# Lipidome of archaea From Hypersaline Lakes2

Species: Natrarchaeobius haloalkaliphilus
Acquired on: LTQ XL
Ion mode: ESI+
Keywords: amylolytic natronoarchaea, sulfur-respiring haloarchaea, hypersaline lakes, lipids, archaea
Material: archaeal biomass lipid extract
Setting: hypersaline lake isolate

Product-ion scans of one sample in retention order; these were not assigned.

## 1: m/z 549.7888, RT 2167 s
above 33% of base peak at m/z 540.975; 541.617; 540.319.
8-33% at m/z 415.094.

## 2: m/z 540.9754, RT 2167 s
above 33% of base peak at m/z 414.968; 406.465.
8-33% at m/z 355.978; 221.225; 229.739; 251.835; 177.140; 519.019; 341.386; 333.870.

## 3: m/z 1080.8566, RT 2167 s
above 33% of base peak at m/z 1063.790; 1064.896.
8-33% at m/z 1061.723; 1062.894.
below 8% at m/z 485.375; 385.287; 811.590; 341.348; 441.265; 397.255.

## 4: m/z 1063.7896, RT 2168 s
above 33% of base peak at m/z 397.372; 1019.683; 309.347; 811.646; 385.355; 529.282; 485.234; 341.324; 353.237; 931.787.

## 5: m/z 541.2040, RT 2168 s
above 33% of base peak at m/z 415.002; 406.359.
8-33% at m/z 356.032; 229.807; 407.015; 221.136; 251.826; 497.165; 177.164; 519.146.

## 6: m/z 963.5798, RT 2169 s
above 33% of base peak at m/z 767.564; 329.292; 875.745; 353.316; 309.258; 441.399; 529.299; 265.268; 919.744; 617.337.

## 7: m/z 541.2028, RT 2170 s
above 33% of base peak at m/z 406.491; 414.827; 415.493.
8-33% at m/z 355.986; 229.760; 251.747; 273.797; 377.700; 177.205; 519.170.

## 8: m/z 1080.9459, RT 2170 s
above 33% of base peak at m/z 1063.729; 1064.774; 1061.718.
8-33% at m/z 1062.933; 385.295.
below 8% at m/z 341.376; 529.405; 485.500; 573.429; 811.587.

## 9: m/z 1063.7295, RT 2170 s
above 33% of base peak at m/z 309.227; 573.544; 811.678; 265.292; 975.803; 385.350; 529.544; 931.631; 1019.352; 617.388.

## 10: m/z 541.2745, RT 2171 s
above 33% of base peak at m/z 415.047; 406.275.
8-33% at m/z 406.995; 221.143; 355.767; 273.799; 251.745; 133.110; 415.985; 497.132.

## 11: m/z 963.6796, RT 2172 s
above 33% of base peak at m/z 767.525; 285.345; 309.223; 353.309; 329.258; 919.660; 441.411; 875.675; 397.266; 529.272.

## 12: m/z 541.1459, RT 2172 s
above 33% of base peak at m/z 415.012; 406.240.
8-33% at m/z 221.213; 406.963; 133.153; 355.726; 177.177; 265.212; 377.908; 243.290.

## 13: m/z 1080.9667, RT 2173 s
above 33% of base peak at m/z 1063.785; 1061.679; 1064.826.
8-33% at m/z 1062.753.
below 8% at m/z 309.250; 397.304; 811.530; 353.330; 441.403; 385.419.

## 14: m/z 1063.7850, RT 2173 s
above 33% of base peak at m/z 811.654; 441.314; 1017.757; 385.383; 397.304; 485.345; 265.131; 309.312; 1019.790; 705.421.

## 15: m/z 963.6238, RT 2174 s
above 33% of base peak at m/z 309.355; 329.347; 485.243; 767.564; 265.266; 875.716; 919.642; 529.503; 441.346; 397.255.

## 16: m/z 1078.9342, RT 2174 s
above 33% of base peak at m/z 1061.758; 1062.810.
8-33% at m/z 1063.870.
below 8% at m/z 309.283; 811.608; 485.240; 353.272; 397.385.

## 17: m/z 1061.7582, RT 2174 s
above 33% of base peak at m/z 1017.755; 811.565; 383.356; 973.754; 397.344; 485.276; 441.486; 867.930; 529.416; 705.360.

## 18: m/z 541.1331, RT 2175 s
above 33% of base peak at m/z 414.993.
8-33% at m/z 229.737; 221.166; 251.724; 177.172; 133.155; 355.729; 207.781; 265.196; 519.136.

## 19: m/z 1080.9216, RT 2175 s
above 33% of base peak at m/z 1063.767; 1061.704; 1064.766; 1062.726.
below 8% at m/z 265.242; 353.296; 397.361; 811.521; 309.250; 485.375.

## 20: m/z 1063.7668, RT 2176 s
above 33% of base peak at m/z 353.316; 811.545; 573.432; 485.377; 339.413; 529.406; 383.388; 973.785; 975.791; 309.199.

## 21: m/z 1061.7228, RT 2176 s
above 33% of base peak at m/z 265.248; 383.264; 441.451; 1017.773; 811.606; 397.220; 661.668; 573.475; 353.387; 339.348.

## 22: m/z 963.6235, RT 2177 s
above 33% of base peak at m/z 329.203; 767.626; 353.397; 529.324; 397.323; 309.199; 441.396; 919.654; 485.436; 875.759.

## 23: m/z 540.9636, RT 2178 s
above 33% of base peak at m/z 414.924; 406.491.
8-33% at m/z 221.259; 251.838; 355.902; 273.764; 265.127.
below 8% at m/z 177.108; 133.114; 377.893.

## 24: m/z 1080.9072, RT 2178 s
above 33% of base peak at m/z 1061.687; 1063.730; 1062.728; 1064.778.
8-33% at m/z 309.221.
below 8% at m/z 265.198; 529.381; 353.282; 811.477; 573.317.

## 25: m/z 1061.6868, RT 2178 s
above 33% of base peak at m/z 383.273; 353.427; 529.421; 1017.829; 973.725; 617.449; 647.406; 221.145; 811.616; 735.328.

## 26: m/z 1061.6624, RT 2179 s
above 33% of base peak at m/z 485.297; 309.337; 811.508; 1017.724; 383.329; 573.380; 812.851; 705.645; 647.539; 973.610.

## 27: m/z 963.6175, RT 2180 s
above 33% of base peak at m/z 767.512; 397.311; 329.290; 353.210; 441.412; 919.649; 875.640; 309.318; 485.326; 265.188.

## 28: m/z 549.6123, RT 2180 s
above 33% of base peak at m/z 540.237; 540.939.
8-33% at m/z 541.650; 415.074.

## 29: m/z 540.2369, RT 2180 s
above 33% of base peak at m/z 414.908; 406.232.
8-33% at m/z 221.242; 406.961; 251.723; 273.745; 243.265; 177.152; 265.256; 295.816.

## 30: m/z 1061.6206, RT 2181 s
above 33% of base peak at m/z 1017.820; 485.505; 529.455; 441.381; 811.426; 309.279; 973.721.
8-33% at m/z 573.518; 383.397; 295.241.

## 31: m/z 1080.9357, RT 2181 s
above 33% of base peak at m/z 1061.810; 1063.749; 1062.737.
8-33% at m/z 1064.810.
below 8% at m/z 309.189; 485.467; 811.626; 353.264; 265.277; 397.412.

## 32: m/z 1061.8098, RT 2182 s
above 33% of base peak at m/z 811.543; 309.372; 973.660; 1017.847; 797.458; 265.172; 812.754; 383.292; 221.216; 529.308.

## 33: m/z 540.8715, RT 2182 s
above 33% of base peak at m/z 415.011; 406.491.
8-33% at m/z 221.274; 229.835; 251.839; 273.833; 416.008; 133.114; 177.117; 355.190.

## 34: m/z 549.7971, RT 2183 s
above 33% of base peak at m/z 540.231.
8-33% at m/z 540.977; 541.614.
below 8% at m/z 415.078.

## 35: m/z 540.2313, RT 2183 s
above 33% of base peak at m/z 414.952; 406.496.
8-33% at m/z 221.252; 229.781; 251.782; 354.930; 177.179; 207.773; 243.269.
below 8% at m/z 415.975.

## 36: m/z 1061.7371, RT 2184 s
above 33% of base peak at m/z 973.836; 811.618; 265.214; 309.140; 383.343; 529.417; 559.551; 353.349; 399.249; 617.369.

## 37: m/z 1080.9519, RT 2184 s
above 33% of base peak at m/z 1061.739; 1063.757; 1062.754.
8-33% at m/z 1064.759.
below 8% at m/z 265.121; 485.380; 811.582; 529.460; 397.385.

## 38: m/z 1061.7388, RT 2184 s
above 33% of base peak at m/z 1017.562; 397.298; 811.554; 339.269; 573.488; 441.310; 1018.870; 383.319; 309.303; 353.161.

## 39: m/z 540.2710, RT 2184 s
above 33% of base peak at m/z 414.836; 406.279; 415.485; 406.956; 221.228.
8-33% at m/z 229.777; 273.810; 177.114; 243.220; 265.314.

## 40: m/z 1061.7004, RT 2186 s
above 33% of base peak at m/z 1017.800; 617.397; 573.350; 397.231; 339.129; 812.659; 441.411; 529.412; 381.255; 383.341.

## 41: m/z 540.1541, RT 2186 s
above 33% of base peak at m/z 415.002; 406.497.
8-33% at m/z 229.759; 251.789; 273.884; 243.294; 355.059; 199.203.
below 8% at m/z 177.148; 265.202.

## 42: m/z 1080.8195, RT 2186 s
above 33% of base peak at m/z 1061.638; 1062.728; 1063.761.
8-33% at m/z 1064.899.
below 8% at m/z 309.173; 397.338; 353.377; 529.283; 811.540; 339.327.

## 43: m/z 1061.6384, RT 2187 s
above 33% of base peak at m/z 973.676; 811.637; 1017.906; 485.399; 265.296; 353.338; 397.362; 339.417; 691.626; 529.432.

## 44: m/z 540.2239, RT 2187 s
above 33% of base peak at m/z 414.989; 406.462.
8-33% at m/z 229.764; 221.124; 273.799; 177.201; 133.168; 265.262.
below 8% at m/z 243.197; 377.054.

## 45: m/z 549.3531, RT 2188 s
above 33% of base peak at m/z 539.951; 540.685.
8-33% at m/z 541.610; 415.096.

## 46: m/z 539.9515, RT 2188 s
above 33% of base peak at m/z 414.989; 406.280.
8-33% at m/z 221.125; 407.017; 251.848; 273.798; 177.143.
below 8% at m/z 376.926; 354.697; 243.301.

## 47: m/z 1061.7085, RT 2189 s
above 33% of base peak at m/z 973.754; 811.717; 529.341; 1017.787; 383.396; 441.334; 661.588; 311.294; 485.325; 353.256.

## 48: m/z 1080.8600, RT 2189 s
above 33% of base peak at m/z 1061.761; 1062.785.
8-33% at m/z 1063.748; 1064.838.
below 8% at m/z 353.344; 441.425; 339.381.

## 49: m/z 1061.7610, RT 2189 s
above 33% of base peak at m/z 1017.652; 811.532; 441.320; 973.737; 339.359; 705.417; 353.344; 529.364; 1043.820; 397.491.

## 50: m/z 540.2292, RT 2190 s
above 33% of base peak at m/z 415.003; 406.488.
8-33% at m/z 221.236; 229.790; 243.230; 133.133; 415.989; 265.263; 177.183; 207.759.

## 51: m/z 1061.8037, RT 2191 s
above 33% of base peak at m/z 1017.827; 353.349; 973.771; 529.403; 441.456; 811.690; 812.645; 309.379; 573.310; 383.474.

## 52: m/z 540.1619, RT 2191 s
above 33% of base peak at m/z 415.002; 406.458.
8-33% at m/z 221.263; 133.148; 177.146; 243.232; 415.906; 354.890; 273.725; 265.237.

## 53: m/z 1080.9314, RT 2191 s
above 33% of base peak at m/z 1061.809; 1062.779.
8-33% at m/z 1063.782; 1064.750.
below 8% at m/z 309.289; 811.638; 383.306; 265.136.

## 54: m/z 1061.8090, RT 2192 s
above 33% of base peak at m/z 485.308; 973.858; 811.569; 309.257; 1017.763; 441.419; 383.190; 265.170; 529.469; 397.267.

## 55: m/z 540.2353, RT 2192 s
above 33% of base peak at m/z 415.017; 406.299.
8-33% at m/z 407.015; 221.093; 229.768; 273.797; 354.998; 133.087; 177.207; 265.187.

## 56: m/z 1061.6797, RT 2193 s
above 33% of base peak at m/z 383.396; 811.544; 339.292; 265.319; 353.254; 309.243; 1017.810; 929.782; 485.290; 973.824.

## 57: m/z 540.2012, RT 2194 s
above 33% of base peak at m/z 414.945; 406.464.
8-33% at m/z 229.749; 221.204; 251.820; 177.146; 133.071; 355.029; 376.929; 415.993.

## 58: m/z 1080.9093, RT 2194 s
above 33% of base peak at m/z 1061.706; 1062.746.
8-33% at m/z 1063.724; 1064.794.
below 8% at m/z 811.614; 441.327; 383.350; 309.234; 573.409.

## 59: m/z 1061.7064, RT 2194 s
above 33% of base peak at m/z 529.353; 441.338; 339.386; 811.618; 397.383; 1017.692; 573.390; 603.585; 353.286; 973.684.

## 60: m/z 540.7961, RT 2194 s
above 33% of base peak at m/z 415.044; 406.263.
8-33% at m/z 406.971; 229.792; 221.199; 251.822; 273.842; 177.201; 354.834; 207.762.

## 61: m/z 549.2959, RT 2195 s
above 33% of base peak at m/z 539.923; 540.656.
8-33% at m/z 415.090.
below 8% at m/z 541.619.

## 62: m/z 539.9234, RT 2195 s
above 33% of base peak at m/z 414.983; 406.465.
8-33% at m/z 221.194; 251.800; 177.155.
below 8% at m/z 133.148; 273.725; 355.051; 243.301; 265.165.

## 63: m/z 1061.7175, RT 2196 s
above 33% of base peak at m/z 383.240; 973.610; 353.231; 529.386; 811.587; 573.391; 397.397; 1017.768; 485.463; 441.379.

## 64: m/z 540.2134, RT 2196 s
above 33% of base peak at m/z 414.988; 406.497.
8-33% at m/z 229.780; 221.214; 251.774; 177.171; 416.005; 354.760; 133.129.
below 8% at m/z 295.727.

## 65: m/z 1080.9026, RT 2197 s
above 33% of base peak at m/z 1061.647; 1062.742.
8-33% at m/z 1063.779.
below 8% at m/z 1064.796; 309.256; 811.596; 353.321; 397.409; 383.362; 265.230.

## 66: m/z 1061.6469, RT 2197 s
above 33% of base peak at m/z 1017.790; 811.455; 265.238; 397.418; 309.281; 339.275; 353.354; 383.425; 485.424; 441.333.

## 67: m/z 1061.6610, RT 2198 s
above 33% of base peak at m/z 811.616; 339.354; 573.476; 383.423; 309.141; 1017.841; 265.249; 691.541; 485.323; 353.270.

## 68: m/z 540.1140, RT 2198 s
above 33% of base peak at m/z 414.785; 406.437; 415.502.
8-33% at m/z 273.840; 251.740; 518.067; 177.118; 133.174; 199.246; 377.041.

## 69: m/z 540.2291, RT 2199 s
above 33% of base peak at m/z 414.834; 406.481.
8-33% at m/z 229.769; 221.258; 251.774; 273.799; 354.817; 265.228; 133.130; 177.131.

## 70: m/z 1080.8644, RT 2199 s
above 33% of base peak at m/z 1061.712; 1062.777.
8-33% at m/z 1063.777.
below 8% at m/z 1064.874; 383.173.

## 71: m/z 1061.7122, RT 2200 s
above 33% of base peak at m/z 811.621; 339.377; 1017.613; 973.803; 397.399; 309.331; 529.292; 265.252; 441.261; 485.320.

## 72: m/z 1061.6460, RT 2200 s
above 33% of base peak at m/z 811.548; 1017.739; 383.357; 973.725; 265.329; 309.181; 353.358; 661.319; 529.451; 617.608.

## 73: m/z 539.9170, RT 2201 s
above 33% of base peak at m/z 415.027; 406.271.
8-33% at m/z 406.979; 229.777; 221.140; 177.198; 133.139; 265.271.
below 8% at m/z 243.284; 415.930.

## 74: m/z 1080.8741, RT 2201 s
above 33% of base peak at m/z 1061.651; 1062.737.
8-33% at m/z 1063.768.
below 8% at m/z 1064.760.

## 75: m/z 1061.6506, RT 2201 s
above 33% of base peak at m/z 973.697; 573.577; 265.198; 1017.580; 397.276; 353.311; 811.492; 812.689; 1018.724; 617.419.

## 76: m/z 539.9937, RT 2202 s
above 33% of base peak at m/z 415.017; 406.320.
8-33% at m/z 406.954; 221.283; 229.791; 251.765; 354.911; 177.216; 133.065; 415.973.

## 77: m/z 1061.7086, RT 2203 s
above 33% of base peak at m/z 353.362; 573.502; 485.355; 529.329; 661.481; 1017.863; 973.774; 811.576; 617.397; 929.851.

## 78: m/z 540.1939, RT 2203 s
above 33% of base peak at m/z 414.775; 406.481; 415.469.
8-33% at m/z 221.234; 229.778; 251.746; 354.991; 199.234; 133.092; 177.144.

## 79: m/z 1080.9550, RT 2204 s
above 33% of base peak at m/z 1061.777; 1062.803.
8-33% at m/z 1063.755.
below 8% at m/z 1064.757; 383.300; 353.269.

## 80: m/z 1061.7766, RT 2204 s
above 33% of base peak at m/z 441.259; 973.880; 1017.736; 397.223; 485.342; 811.721; 339.390; 929.707; 1018.864; 353.268.

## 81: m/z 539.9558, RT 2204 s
above 33% of base peak at m/z 406.454; 414.824; 415.506.
8-33% at m/z 221.122; 229.765; 251.817; 273.749; 354.981; 243.255; 133.131.

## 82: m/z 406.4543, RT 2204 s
above 33% of base peak at m/z 221.237; 199.253; 243.094; 265.147.
8-33% at m/z 133.151; 384.404; 243.882; 287.340; 155.189; 309.316.

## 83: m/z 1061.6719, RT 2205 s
above 33% of base peak at m/z 811.495; 265.162; 617.433; 383.382; 353.263; 397.396; 485.252; 603.388; 661.290; 709.823.

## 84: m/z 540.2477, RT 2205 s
above 33% of base peak at m/z 414.761; 406.446; 415.492.
8-33% at m/z 229.734; 221.231; 251.798; 273.820; 354.973; 177.099; 376.897.

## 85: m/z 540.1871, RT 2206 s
above 33% of base peak at m/z 415.027; 406.315.
8-33% at m/z 229.800; 406.986; 221.129; 251.789; 133.110; 177.217; 265.233.
below 8% at m/z 496.194.

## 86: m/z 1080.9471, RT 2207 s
above 33% of base peak at m/z 1061.769; 1062.800.
8-33% at m/z 1063.721.
below 8% at m/z 1064.761.

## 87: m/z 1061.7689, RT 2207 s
above 33% of base peak at m/z 1017.698; 353.346; 397.305; 811.519; 973.813; 529.439; 265.216; 441.410; 339.335; 383.345.

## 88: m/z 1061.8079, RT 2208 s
above 33% of base peak at m/z 339.338; 811.553; 397.372; 383.316; 353.315; 529.221; 617.436; 1017.671; 265.205; 441.354.

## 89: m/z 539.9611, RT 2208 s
above 33% of base peak at m/z 415.007; 406.494.
8-33% at m/z 229.794; 221.152; 273.797; 177.135; 416.010; 133.144; 518.167; 265.259.

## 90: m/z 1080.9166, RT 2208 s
above 33% of base peak at m/z 1061.686; 1062.781.
8-33% at m/z 1063.708.
below 8% at m/z 811.585; 485.385; 309.302.

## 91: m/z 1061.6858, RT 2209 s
above 33% of base peak at m/z 1017.673; 353.215; 973.685; 383.286; 811.640; 441.419; 397.294; 841.851; 339.301; 309.379.

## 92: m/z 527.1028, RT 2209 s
above 33% of base peak at m/z 414.806; 406.315; 341.802; 407.060.
8-33% at m/z 363.932; 221.145; 483.075; 504.990; 177.192; 273.828.

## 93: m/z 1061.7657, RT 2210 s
above 33% of base peak at m/z 811.571; 973.791; 309.340; 397.314; 339.357; 383.257; 617.568; 265.189; 529.403; 441.456.

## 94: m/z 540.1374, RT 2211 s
above 33% of base peak at m/z 415.014; 406.283.
8-33% at m/z 406.955; 229.822; 221.123; 273.755; 251.714.
below 8% at m/z 265.231; 177.172; 133.063.

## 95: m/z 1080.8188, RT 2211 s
above 33% of base peak at m/z 1061.747; 1062.754.
8-33% at m/z 1063.764.
below 8% at m/z 353.262; 309.366; 339.343.

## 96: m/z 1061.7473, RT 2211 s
above 33% of base peak at m/z 811.522; 309.258; 383.235; 397.376; 339.383; 1017.657; 529.360; 973.869; 485.371; 441.321.

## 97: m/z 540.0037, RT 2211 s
above 33% of base peak at m/z 415.038; 406.484.
8-33% at m/z 229.816; 354.905; 529.328; 518.143; 265.228; 133.172; 177.173; 243.182.

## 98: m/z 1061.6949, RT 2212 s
above 33% of base peak at m/z 309.202; 811.532; 661.461; 973.825; 441.420; 1017.642; 339.422; 705.413; 265.021; 397.380.

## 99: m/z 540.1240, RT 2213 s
above 33% of base peak at m/z 414.792; 406.383; 415.480.
8-33% at m/z 229.734; 221.244; 251.743; 273.842; 354.953; 133.143; 243.262.

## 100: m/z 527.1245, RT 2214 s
above 33% of base peak at m/z 414.971; 406.407.
8-33% at m/z 341.790; 221.172; 363.852; 133.160; 319.783; 273.728; 385.794; 482.973.

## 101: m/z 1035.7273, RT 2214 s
above 33% of base peak at m/z 991.794; 357.320; 811.524; 309.266; 947.683; 573.470; 313.249; 353.366; 397.452; 485.216.

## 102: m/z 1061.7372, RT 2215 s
above 33% of base peak at m/z 1017.753; 811.581; 485.413; 529.296; 339.262; 383.196; 973.779; 397.281; 617.426; 441.301.

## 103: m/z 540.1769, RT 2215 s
above 33% of base peak at m/z 414.824; 406.430.
8-33% at m/z 221.178; 251.805; 177.158; 354.944; 133.125; 265.164; 199.111.
below 8% at m/z 353.343.

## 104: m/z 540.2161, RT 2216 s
above 33% of base peak at m/z 414.967; 406.491.
8-33% at m/z 529.589; 229.783; 251.877; 354.986; 273.703; 177.108; 133.089; 243.260.

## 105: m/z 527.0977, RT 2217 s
above 33% of base peak at m/z 414.984; 406.488; 341.943.
8-33% at m/z 221.201; 483.092; 313.279; 177.203; 243.262; 319.817; 363.750.

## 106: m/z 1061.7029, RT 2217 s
above 33% of base peak at m/z 1017.695; 811.628; 441.424; 485.364; 339.411; 309.206; 617.356; 973.711; 929.720; 353.265.

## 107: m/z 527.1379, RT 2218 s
above 33% of base peak at m/z 414.992; 406.484.
8-33% at m/z 341.941; 229.825; 221.182; 133.139; 363.836; 251.776; 357.364; 177.167.

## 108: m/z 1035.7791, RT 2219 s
above 33% of base peak at m/z 309.267; 991.685; 811.497; 357.327; 485.379; 313.296; 947.722; 815.721; 617.355; 397.322.

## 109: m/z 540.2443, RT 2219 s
above 33% of base peak at m/z 415.007; 406.345.
8-33% at m/z 529.609; 406.989; 221.266; 251.780; 273.830; 354.958; 177.217; 133.105.

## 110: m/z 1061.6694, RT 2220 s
above 33% of base peak at m/z 811.552; 441.434; 1017.782; 973.741; 529.342; 485.417; 353.282; 309.259; 617.304; 265.294.

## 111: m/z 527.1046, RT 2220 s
above 33% of base peak at m/z 414.990; 406.478.
8-33% at m/z 341.929; 221.133; 229.767; 363.900; 483.019; 133.091; 505.017; 177.207.

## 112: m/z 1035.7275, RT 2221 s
above 33% of base peak at m/z 991.788; 313.267; 353.266; 811.583; 357.248; 617.427; 309.197; 573.381; 397.327; 529.547.

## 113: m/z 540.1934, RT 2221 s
above 33% of base peak at m/z 415.020; 406.501; 529.603.
8-33% at m/z 221.141; 229.774; 354.997; 133.140; 251.731; 415.898; 243.152.

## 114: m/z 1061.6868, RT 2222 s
above 33% of base peak at m/z 339.314; 397.380; 441.449; 973.791; 1017.904; 797.706; 529.276; 353.355; 811.619; 485.137.

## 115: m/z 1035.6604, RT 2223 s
above 33% of base peak at m/z 811.515; 991.765; 947.675; 397.238; 357.216; 353.305; 313.331; 485.442; 441.246; 573.440.

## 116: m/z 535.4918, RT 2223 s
above 33% of base peak at m/z 526.955; 527.576.
8-33% at m/z 415.111.

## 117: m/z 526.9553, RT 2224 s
above 33% of base peak at m/z 414.988; 406.421; 341.911.
8-33% at m/z 221.096; 505.139; 483.116; 357.245; 273.800; 363.905; 133.077.

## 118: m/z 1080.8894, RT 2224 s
above 33% of base peak at m/z 1061.666; 1062.752.
8-33% at m/z 1063.757.
below 8% at m/z 353.238; 1060.942.
